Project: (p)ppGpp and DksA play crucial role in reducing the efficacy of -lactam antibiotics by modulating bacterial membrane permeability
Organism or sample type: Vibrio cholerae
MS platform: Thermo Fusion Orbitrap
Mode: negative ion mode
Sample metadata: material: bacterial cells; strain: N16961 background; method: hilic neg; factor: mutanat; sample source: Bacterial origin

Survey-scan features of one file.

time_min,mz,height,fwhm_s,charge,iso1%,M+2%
7.37,764.977,3.2e4,16,-,-,-
7.37,223.061,3.2e4,21,-,-,-
7.37,528.967,3.1e4,18,-,-,-
7.37,830.949,3.0e4,19,-,-,-
7.37,994.955,3.0e4,14,-,-,-
7.37,616.998,3.0e4,16,-,-,-
7.37,912.952,2.8e4,19,-,-,-
7.37,866.977,2.7e4,16,-,-,-
7.37,305.073,2.7e4,18,-,-,-
7.37,223.908,2.6e4,18,-,-,-
7.37,837.956,2.1e4,10,-,-,-
7.37,989.984,2.0e4,11,-,-,-
7.37,595.491,1.8e4,7,-,-,-
7.40,364.979,5.7e4,23,-,-,-
7.40,282.976,5.3e4,21,-,-,-
7.40,751.482,5.2e4,16,2,50,-
7.40,743.973,5.1e4,16,2,48,-
7.40,140.918,4.5e4,21,-,-,-
7.40,825.976,4.4e4,12,-,-,-
7.40,803.963,4.3e4,18,-,-,-
7.40,567.986,4.0e4,14,-,-,-
7.40,579.967,2.6e4,18,-,-,-
7.40,387.123,2.5e4,18,-,-,-
7.40,141.086,2.4e4,16,-,-,-
7.40,386.936,2.1e4,14,-,-,-
7.40,534.494,2.0e4,14,-,-,-
7.40,140.982,1.9e4,23,-,-,-
7.40,140.979,1.9e4,23,-,-,-
7.40,140.991,1.9e4,21,-,-,-
7.40,546.963,1.8e4,14,-,-,-
7.40,141.043,1.7e4,19,-,-,-
7.40,141.100,1.7e4,21,-,-,-
7.40,127.019,1.5e4,19,-,-,-
7.40,617.227,1.2e4,16,-,-,-
7.43,732.495,4.6e4,12,-,-,-
7.43,669.480,4.5e4,18,-,-,-
7.43,937.001,4.4e4,11,-,-,-
7.43,756.040,4.1e4,14,-,-,-
7.43,721.960,3.9e4,19,-,-,-
7.43,843.518,3.5e4,11,-,-,-
7.43,907.980,3.4e4,14,-,-,-
7.43,996.991,3.3e4,11,2,72,-
7.43,878.961,3.2e4,14,-,-,-
7.43,606.971,3.2e4,19,-,-,-
7.43,814.497,3.0e4,11,-,-,-
7.43,691.209,2.9e4,16,-,-,-
7.43,528.985,2.9e4,18,-,-,-
7.43,797.543,2.7e4,12,-,-,-
7.43,948.981,2.7e4,14,-,-,-
7.43,609.490,2.3e4,14,-,-,-
7.43,306.442,2.2e4,12,-,-,-
7.43,577.567,1.8e4,11,-,-,-
7.43,223.052,1.7e4,18,-,-,-
7.43,512.972,1.7e4,19,-,-,-
7.43,398.988,1.6e4,16,-,-,-
7.46,903.509,6.4e4,11,-,-,-
7.46,884.019,6.3e4,12,-,-,-
7.46,879.547,5.9e4,9,-,-,-
7.46,973.531,5.8e4,9,-,-,-
7.46,947.033,5.8e4,12,-,-,-
7.46,673.029,5.6e4,14,-,-,-
7.46,727.522,5.5e4,12,-,-,-
7.46,955.988,5.5e4,9,2,101,-
7.46,687.008,5.5e4,18,-,-,-
7.46,303.611,5.2e4,16,-,-,-
7.46,925.020,5.1e4,11,-,-,-
7.46,944.510,5.1e4,11,-,-,-
7.46,792.484,4.8e4,16,-,-,-
7.46,895.998,4.7e4,14,-,-,-
7.46,635.992,4.6e4,16,-,-,-
7.46,920.549,4.5e4,12,-,-,-
7.46,897.531,4.5e4,18,-,-,-
7.46,838.546,4.3e4,14,-,-,-
7.46,966.021,4.2e4,9,-,-,-
7.46,773.495,4.1e4,11,-,-,-
7.46,385.008,3.7e4,16,-,-,-
7.46,874.488,3.5e4,16,-,-,-
7.46,553.012,3.5e4,19,-,-,-
7.46,628.478,3.2e4,16,2,83,-
7.46,884.958,3.1e4,19,1,88,-
7.46,884.519,3.1e4,9,-,-,-
7.46,140.974,2.9e4,14,-,-,-
7.46,869.992,2.8e4,7,-,-,-
7.46,872.037,2.6e4,11,-,-,-
7.46,222.136,2.6e4,19,-,-,-
7.46,729.976,2.5e4,16,-,-,-
7.46,817.010,2.4e4,12,-,-,-
7.46,913.541,2.3e4,9,-,-,-
7.46,761.516,2.2e4,12,-,-,-
7.46,141.201,2.2e4,19,-,-,-
7.46,141.060,2.1e4,14,-,-,-
7.46,937.502,2.0e4,9,-,-,-
7.46,685.976,1.9e4,16,-,-,-
7.49,716.997,5.9e4,14,-,-,-
7.49,645.016,5.9e4,12,2,45,-
7.49,306.446,5.2e4,16,-,-,-
7.49,304.956,4.5e4,19,-,-,-
7.49,389.060,4.0e4,14,-,-,-
7.49,776.008,3.9e4,9,-,-,-
7.49,831.036,3.6e4,12,2,62,-
7.49,940.016,3.6e4,9,-,-,-
7.49,967.969,3.5e4,12,-,-,-
7.49,82.003,3.5e4,21,-,-,-
7.49,679.010,3.3e4,14,-,-,-
7.49,386.931,3.2e4,16,-,-,-
7.49,225.111,3.1e4,23,-,-,-
7.49,222.980,3.0e4,16,-,-,-
7.49,915.488,2.9e4,12,-,-,-
7.49,332.003,2.8e4,19,-,-,-
7.49,143.991,2.7e4,25,-,-,-
7.49,802.954,2.7e4,21,-,-,-
7.49,305.085,2.6e4,19,-,-,-
7.49,143.025,2.5e4,21,-,-,-
7.49,676.993,2.4e4,14,-,-,-
7.49,942.999,2.3e4,16,-,-,-
7.49,304.968,2.2e4,12,-,-,-
7.49,512.987,2.0e4,19,-,-,-
7.49,126.983,1.8e4,21,-,-,-
7.52,717.967,5.4e4,9,-,-,-
7.52,141.116,4.5e4,19,-,-,-
7.52,942.942,3.8e4,16,-,-,-
7.52,545.973,3.5e4,19,-,-,-
7.52,500.977,3.4e4,5,-,-,-
7.52,576.952,3.4e4,7,-,-,-
7.52,794.967,2.7e4,9,-,-,-
7.52,587.477,2.6e4,18,-,-,-
7.52,658.955,2.4e4,11,-,-,-
7.52,222.985,1.5e4,14,-,-,-
7.55,119.017,6.2e4,7,-,-,-
7.55,368.977,4.8e4,11,-,-,-
7.55,630.960,3.8e4,7,-,-,-
7.55,320.971,3.8e4,26,-,-,-
7.55,314.969,2.8e4,23,-,-,-
7.55,494.949,2.8e4,5,-,-,-
7.55,346.974,2.8e4,5,-,-,-
7.55,688.945,2.1e4,5,-,-,-
7.55,696.932,1.8e4,5,-,-,-
7.55,386.944,1.6e4,16,-,-,-
7.58,344.958,5.2e4,16,-,-,-
7.58,142.996,4.5e4,47,-,-,-
7.58,204.971,2.3e4,9,-,-,-
7.61,384.951,2.1e4,11,-,-,-
7.61,524.939,1.7e4,21,-,-,-
7.61,100.985,1.6e4,16,-,-,-
7.61,74.962,1.3e4,28,-,-,-
7.61,222.937,1.2e4,18,-,-,-
7.61,564.931,1.1e4,12,-,-,-
7.61,418.948,8.5e3,27,-,-,-
7.61,124.042,8.4e3,7,-,-,-
7.61,648.926,8.0e3,7,-,-,-
7.61,532.926,8.0e3,9,-,-,-
7.61,540.970,7.3e3,12,-,-,-
7.61,146.966,6.7e3,32,-,-,-
7.61,630.903,6.6e3,11,-,-,-
7.61,450.923,5.4e3,12,-,-,-
7.61,606.916,5.2e3,11,-,-,-
7.61,283.029,5.2e3,19,-,-,-
7.61,704.919,4.9e3,18,-,-,-
7.64,302.948,1.8e4,16,-,-,-
7.64,582.897,1.2e4,12,-,-,-
7.64,402.917,1.2e4,18,-,-,-
7.64,482.928,1.2e4,16,-,-,-
7.64,500.894,1.1e4,28,-,-,-
7.64,646.934,1.0e4,11,-,-,-
7.64,380.935,8.3e3,32,-,-,-
7.64,466.897,6.1e3,16,-,-,-
7.64,524.913,5.3e3,11,-,-,-
7.64,404.914,5.0e3,16,-,-,-
7.67,134.047,4.6e4,23,-,-,-
7.67,376.964,1.7e4,50,-,-,-
7.67,336.945,1.5e4,28,-,-,-
7.67,400.925,1.4e4,25,-,-,-
7.67,484.920,1.2e4,11,-,-,-
7.67,298.932,1.2e4,41,-,-,-
7.67,540.913,1.1e4,35,-,-,-
7.67,458.884,7.9e3,21,-,-,-
7.67,664.901,7.1e3,9,-,-,-
7.67,368.920,6.7e3,11,-,-,-
7.67,387.275,6.3e3,28,-,-,-
7.67,442.909,6.0e3,11,-,-,-
7.67,548.900,5.9e3,21,-,-,-
7.67,662.909,5.4e3,21,-,-,-
7.67,462.938,5.3e3,27,-,-,-
7.67,265.148,5.2e3,44,-,-,-
7.67,362.930,5.2e3,21,-,-,-
7.70,121.029,5.0e4,11,-,-,-
7.70,238.911,2.2e4,48,-,-,-
7.70,220.945,2.1e4,23,-,-,-
7.70,417.322,1.9e4,239,-,-,-
7.70,320.914,1.6e4,25,-,-,-
7.70,118.952,1.2e4,43,-,-,-
7.70,376.880,7.7e3,34,-,-,-
7.70,435.270,7.0e3,80,-,-,-
7.70,278.903,6.9e3,27,-,-,-
7.70,540.887,6.8e3,16,-,-,-
7.70,338.943,6.2e3,25,-,-,-
7.70,600.869,5.6e3,16,-,-,-
7.70,322.911,5.4e3,27,-,-,-
7.73,259.023,1.2e4,69,-,-,-
7.73,390.294,1.1e4,115,-,-,-
7.73,502.892,6.3e3,16,-,-,-
7.73,580.848,5.5e3,12,-,-,-
7.73,478.912,5.4e3,37,-,-,-
7.73,662.851,5.4e3,21,-,-,-
7.73,680.875,4.9e3,19,-,-,-
7.76,146.046,1.1e4,90,-,-,-
7.76,434.922,1.1e4,34,-,-,-
7.76,384.894,8.2e3,14,-,-,-
7.76,622.916,8.0e3,21,-,-,-
7.76,482.871,6.6e3,34,-,-,-
7.76,332.059,5.5e3,12,-,-,-
7.76,558.853,5.1e3,16,-,-,-
7.79,157.994,5.8e4,163,-,-,-
7.79,360.932,3.0e4,35,-,-,-
7.79,442.935,1.8e4,27,-,-,-
7.79,418.891,1.3e4,32,-,-,-
7.79,416.899,9.8e3,67,-,-,-
7.79,120.949,5.5e3,34,-,-,-
7.79,406.950,4.9e3,62,-,-,-
7.82,154.062,2.0e4,74,-,-,-
7.82,318.922,1.7e4,46,-,-,-
7.82,312.901,9.2e3,14,-,-,-
7.82,518.865,6.1e3,37,-,-,-
7.82,454.868,6.0e3,44,-,-,-
7.82,380.889,5.0e3,19,-,-,-
7.85,434.266,2.3e4,200,-,-,-
7.85,374.245,2.1e4,138,-,-,-
7.85,78.959,1.6e4,92,-,-,-
7.85,254.942,1.2e4,51,-,-,-
7.85,294.877,9.4e3,51,-,-,-
7.85,580.905,7.6e3,19,-,-,-
7.85,143.915,7.1e3,73,-,-,-
7.85,638.864,6.2e3,16,-,-,-
7.85,656.832,6.1e3,11,-,-,-
7.85,616.843,4.9e3,23,-,-,-
7.87,119.947,1.0e4,48,-,-,-
7.87,229.012,9.9e3,53,-,-,-
7.87,191.020,9.4e3,117,-,-,-
7.87,338.885,9.2e3,46,-,-,-
7.87,396.909,9.1e3,43,-,-,-
7.87,598.871,8.8e3,32,-,-,-
7.87,354.917,7.9e3,66,-,-,-
7.87,240.908,7.6e3,41,-,-,-
7.87,171.006,6.5e3,140,-,-,-
7.87,279.233,6.2e3,337,-,-,-
7.87,276.950,5.9e3,60,-,-,-
7.87,420.889,5.8e3,44,-,-,-
7.87,420.251,5.6e3,78,-,-,-
7.90,458.909,1.3e4,51,-,-,-
7.90,180.840,1.1e4,21,-,-,-
7.90,516.868,1.0e4,46,-,-,-
7.90,474.941,9.7e3,51,-,-,-
7.90,212.874,7.9e3,128,-,-,-
7.90,574.827,6.9e3,37,-,-,-
7.90,178.073,6.5e3,7,-,-,-
7.90,556.861,6.2e3,35,-,-,-
7.90,135.895,5.7e3,76,-,-,-
7.93,132.946,6.4e4,19,-,-,-
7.93,236.919,2.4e4,96,-,-,-
7.93,336.888,1.9e4,74,-,-,-
7.93,352.919,1.5e4,51,-,-,-
7.93,178.840,1.1e4,250,-,-,-
7.93,614.845,7.8e3,58,-,-,-
7.93,392.854,7.8e3,89,-,-,-
7.93,214.866,6.8e3,21,-,-,-
7.93,326.188,5.6e3,46,-,-,-
7.93,134.017,5.4e3,76,-,-,-
7.93,230.898,5.1e3,44,-,-,-
7.96,98.967,4.6e4,43,-,-,-
7.96,338.989,3.3e4,136,-,-,-
7.96,254.885,2.8e4,354,-,-,-
7.96,131.035,7.4e3,92,-,-,-
7.96,225.186,7.0e3,257,-,-,-
7.96,135.031,6.0e3,32,-,-,-
7.99,134.047,3.7e4,14,-,-,-
7.99,94.925,2.6e4,128,-,-,-
7.99,294.961,1.7e4,299,-,-,-
7.99,269.249,7.8e3,110,-,-,-
7.99,410.820,7.2e3,60,-,-,-
7.99,436.862,7.2e3,73,-,-,-
7.99,498.902,6.4e3,48,-,-,-
7.99,302.890,5.8e3,37,-,-,-
7.99,314.841,5.6e3,51,-,-,-
8.02,92.928,3.5e4,129,-,-,-
8.02,157.123,2.9e4,92,-,-,-
8.02,434.865,1.0e4,89,-,-,-
8.02,470.841,7.8e3,48,-,-,-
8.02,474.857,6.7e3,50,-,-,-
8.02,572.834,5.6e3,66,-,-,-
8.02,596.879,5.3e3,21,-,-,-
8.05,154.928,9.5e3,85,-,-,-
8.05,494.886,6.3e3,46,-,-,-
8.05,312.843,6.1e3,76,-,-,-
8.05,129.019,5.5e3,135,-,-,-
8.05,154.975,5.4e3,44,-,-,-
8.05,498.844,5.1e3,25,-,-,-
8.08,278.929,4.0e4,243,-,-,-
8.08,376.906,2.3e4,451,-,-,-
8.08,328.875,7.1e3,62,-,-,-
8.08,492.823,6.6e3,37,-,-,-
8.08,590.802,6.0e3,44,-,-,-
8.08,552.845,5.2e3,37,-,-,-
8.11,116.072,1.9e4,398,-,-,-
8.11,178.843,1.6e4,283,-,-,-
8.11,230.840,9.8e3,147,-,-,-
8.11,180.840,9.4e3,18,-,-,-
8.11,372.864,8.2e3,53,-,-,-
8.11,191.108,6.9e3,110,-,-,-
8.11,400.868,6.4e3,51,-,-,-
8.11,274.887,6.4e3,41,-,-,-
8.11,164.021,5.5e3,81,-,-,-
8.11,162.940,5.4e3,28,-,-,-
8.14,134.895,3.8e4,41,-,-,-
8.14,474.222,8.7e3,85,-,-,-
8.14,592.863,7.3e3,25,-,-,-
8.14,412.818,5.6e3,76,-,-,-
8.14,256.939,5.2e3,43,-,-,-
8.17,256.882,1.4e4,198,-,-,-
8.17,378.904,6.8e3,90,-,-,-
8.17,330.872,5.9e3,51,-,-,-
8.17,514.876,5.7e3,112,-,-,-
8.17,534.840,5.7e3,67,-,-,-
8.17,452.894,5.0e3,80,-,-,-
8.20,314.906,1.1e4,87,-,-,-
8.20,232.976,9.2e3,113,-,-,-
8.20,318.864,7.3e3,103,-,-,-
8.20,510.795,6.3e3,110,-,-,-
8.20,280.909,4.9e3,60,-,-,-
8.23,134.047,3.6e4,103,-,-,-
8.23,108.902,3.2e4,32,-,-,-
8.23,556.887,9.0e3,58,-,-,-
8.23,220.887,6.7e3,76,-,-,-
8.23,508.798,6.1e3,67,-,-,-
8.23,612.853,5.0e3,32,-,-,-
8.26,490.831,6.1e3,60,-,-,-
8.29,89.024,5.9e4,46,-,-,-
8.29,130.087,3.1e4,340,-,-,-
8.29,88.040,1.7e4,299,-,-,-
8.29,310.851,1.2e4,301,-,-,-
8.29,388.838,7.8e3,57,-,-,-
8.29,346.928,5.6e3,80,-,-,-
8.32,532.842,1.0e4,51,-,-,-
8.32,166.051,7.6e3,221,-,-,-
8.32,163.040,6.3e3,106,-,-,-
8.35,134.865,7.5e3,89,-,-,-
8.38,171.103,3.1e4,53,-,-,-
8.38,123.056,6.5e3,184,-,-,-
8.41,450.896,8.6e3,64,-,-,-
8.41,426.852,5.7e3,74,-,-,-
8.41,568.819,5.4e3,41,-,-,-
8.44,115.004,1.3e4,104,-,-,-
8.44,234.158,6.8e3,184,-,-,-
8.44,238.917,5.2e3,50,-,-,-
8.44,248.869,5.2e3,48,-,-,-
8.44,390.836,5.2e3,66,-,-,-
8.47,98.967,5.0e4,14,-,-,-
8.47,180.840,9.9e3,19,-,-,-
8.47,412.883,8.5e3,103,-,-,-
8.47,418.326,5.5e3,103,-,-,-
8.47,292.924,5.5e3,87,-,-,-
8.47,194.906,5.5e3,120,-,-,-
8.47,375.249,5.4e3,120,-,-,-
8.47,169.087,5.1e3,92,-,-,-
8.49,290.861,9.0e3,62,-,-,-
8.49,230.076,8.8e3,12,-,-,-
8.49,205.054,5.5e3,11,-,-,-
8.49,103.003,5.2e3,39,-,-,-
8.52,243.075,3.6e4,12,-,-,-
8.52,227.101,2.8e4,12,-,-,-
8.52,203.057,2.1e4,12,-,-,-
8.52,246.050,8.5e3,14,-,-,-
8.52,221.028,7.6e3,16,-,-,-
8.52,272.913,6.4e3,172,-,-,-
8.52,177.092,5.6e3,57,-,-,-
8.52,128.959,5.6e3,105,-,-,-
8.52,96.922,5.4e3,62,-,-,-
8.55,98.967,5.4e4,7,-,-,-
8.55,219.031,1.6e4,14,-,-,-
8.55,245.055,5.1e3,16,-,-,-
8.58,129.056,3.9e4,83,-,-,-
8.58,241.181,6.0e3,73,-,-,-
8.58,135.031,5.6e3,21,-,-,-
8.61,131.082,2.1e4,23,-,-,-
8.61,194.947,1.9e4,221,-,-,-
8.61,271.082,8.4e3,12,-,-,-
8.61,280.927,7.6e3,92,-,-,-
8.61,255.108,6.9e3,12,-,-,-
8.61,352.213,5.5e3,80,-,-,-
8.61,147.030,5.4e3,97,-,-,-
8.64,247.037,5.6e3,7,-,-,-
8.64,130.957,5.2e3,41,-,-,-
8.64,272.838,5.0e3,37,-,-,-
8.67,183.103,7.6e3,50,-,-,-
8.67,135.031,6.4e3,28,-,-,-
8.70,180.840,8.5e3,12,-,-,-
8.73,98.967,4.9e4,39,-,-,-
8.73,572.777,5.0e3,97,-,-,-
8.76,89.024,5.8e4,25,-,-,-
8.76,112.023,7.2e3,115,-,-,-
8.79,143.071,3.4e4,32,-,-,-
